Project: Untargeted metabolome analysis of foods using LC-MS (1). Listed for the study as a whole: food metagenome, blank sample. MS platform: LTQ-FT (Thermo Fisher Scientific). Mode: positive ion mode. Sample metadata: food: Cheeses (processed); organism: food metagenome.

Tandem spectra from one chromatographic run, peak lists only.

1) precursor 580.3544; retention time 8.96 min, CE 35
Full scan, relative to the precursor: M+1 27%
strong (>30%): 266.1779 562.4377 563.4807
medium (5-30%): 231.0746 284.2075 394.3847 412.3086 416.3080 417.4056 452.3591

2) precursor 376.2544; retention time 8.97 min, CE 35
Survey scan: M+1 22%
strong (>30%): 230.1945 358.2192
medium (5-30%): 129.0936 185.0232 212.0936 248.2296 340.3431
weak (<5%): 186.2105 332.3727

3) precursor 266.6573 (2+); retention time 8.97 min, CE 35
strong (>30%): 258.2674
weak (<5%): 249.3477 369.2606 386.2354 387.2880 404.3242

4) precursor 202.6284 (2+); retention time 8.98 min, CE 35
strong (>30%): 194.0515
weak (<5%): 196.5108 276.1389

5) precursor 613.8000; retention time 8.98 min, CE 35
strong (>30%): 379.6914 559.2237 576.9911 577.6524 588.0781 595.6466 597.0591

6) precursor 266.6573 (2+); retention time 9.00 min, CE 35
strong (>30%): 258.2866
weak (<5%): 146.9500 249.5077 259.1274 386.2484 387.3506 404.2527

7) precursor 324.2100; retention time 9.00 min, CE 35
strong (>30%): 268.1649 315.3440
weak (<5%): 129.0927 133.0309 212.0708 258.2779 266.8352 298.0127 307.3706

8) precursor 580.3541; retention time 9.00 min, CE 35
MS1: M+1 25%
strong (>30%): 562.4269 563.4914
medium (5-30%): 231.1124 266.2868 284.1334 394.3497 412.3641 416.3365 434.2036 452.2685

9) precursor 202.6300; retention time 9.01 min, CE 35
strong (>30%): 194.0820

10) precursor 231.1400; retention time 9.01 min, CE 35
strong (>30%): 83.9738 128.9613 147.1045 186.0900 205.1346
medium (5-30%): 130.1147 141.0466 168.8452 202.7717 223.1145

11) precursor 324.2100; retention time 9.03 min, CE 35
strong (>30%): 268.2051
weak (<5%): 129.0467 212.2182 258.1624 266.8718 297.9756

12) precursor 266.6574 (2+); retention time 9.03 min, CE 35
strong (>30%): 258.2678
weak (<5%): 249.3288 369.2197 386.3181 387.2917 404.3321

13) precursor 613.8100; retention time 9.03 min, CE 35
strong (>30%): 461.5167 515.4641 556.2272 562.0772 595.5338
medium (5-30%): 364.3239 446.4691 467.4384 509.7098 577.3423

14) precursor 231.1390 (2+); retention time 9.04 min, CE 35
strong (>30%): 128.9782 186.0300 213.4903 222.4782 258.1728 276.2108 315.2521 333.2058
medium (5-30%): 147.0709 297.1675

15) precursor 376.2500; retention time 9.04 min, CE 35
strong (>30%): 230.1162 358.1935
medium (5-30%): 129.0789 212.1753 248.2102 332.2466
weak (<5%): 147.0542 275.3088 317.6931 341.3328

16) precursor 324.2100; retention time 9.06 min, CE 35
strong (>30%): 268.1490 315.3570
medium (5-30%): 266.8065
weak (<5%): 129.0231 212.1216 297.8959 307.2637 316.2762

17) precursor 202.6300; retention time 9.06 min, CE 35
strong (>30%): 194.0828

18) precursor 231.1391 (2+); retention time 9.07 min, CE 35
strong (>30%): 128.9799 147.0724 186.0720 213.4302 222.5024 258.2258 276.1348 297.2277 315.2214 333.2202

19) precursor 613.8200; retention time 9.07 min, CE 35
strong (>30%): 247.0727 559.1870 560.2405 565.2877 568.7842
medium (5-30%): 406.4307 515.5261 566.9798 591.8228 604.3243

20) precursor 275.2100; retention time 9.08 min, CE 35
strong (>30%): 129.0567 257.1704
medium (5-30%): 146.9462 240.2169 258.3267
weak (<5%): 129.9295 222.1656 233.9288 266.3187

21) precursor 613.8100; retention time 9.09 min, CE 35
strong (>30%): 357.2133 571.2155

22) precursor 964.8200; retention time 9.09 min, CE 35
strong (>30%): 945.7627

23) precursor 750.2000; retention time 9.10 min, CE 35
strong (>30%): 419.7133 467.3574 568.9724 673.7889 685.6778 709.1088 737.3309 744.3881
medium (5-30%): 364.0807 532.4225

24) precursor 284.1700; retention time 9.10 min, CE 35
strong (>30%): 266.2047
medium (5-30%): 248.1584 274.7021
weak (<5%): 129.0677 156.0757

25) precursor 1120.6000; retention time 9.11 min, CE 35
strong (>30%): 667.0882 745.8828 821.4685 990.1628 1060.1915
medium (5-30%): 1102.1497

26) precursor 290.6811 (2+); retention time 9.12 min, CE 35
strong (>30%): 281.7897
weak (<5%): 246.3259 452.3954

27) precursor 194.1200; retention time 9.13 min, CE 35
strong (>30%): 147.0708 173.0710
medium (5-30%): 84.1041 129.0465 129.9740 149.1476 169.0948 182.2156 184.9766 188.9395

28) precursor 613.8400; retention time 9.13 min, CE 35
strong (>30%): 402.9654 550.5064 551.1719 595.5518 601.0353
medium (5-30%): 356.0693 568.1063 569.2119

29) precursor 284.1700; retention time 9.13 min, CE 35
strong (>30%): 266.1567
medium (5-30%): 155.9624 248.1961 274.8696
weak (<5%): 110.0660 129.0340 241.9183 256.8769 261.0583

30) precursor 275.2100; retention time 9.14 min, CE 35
strong (>30%): 129.0565 257.2127
medium (5-30%): 129.9843 147.1027 233.8422 240.2997 258.1930 266.0391
weak (<5%): 84.0274 222.2304
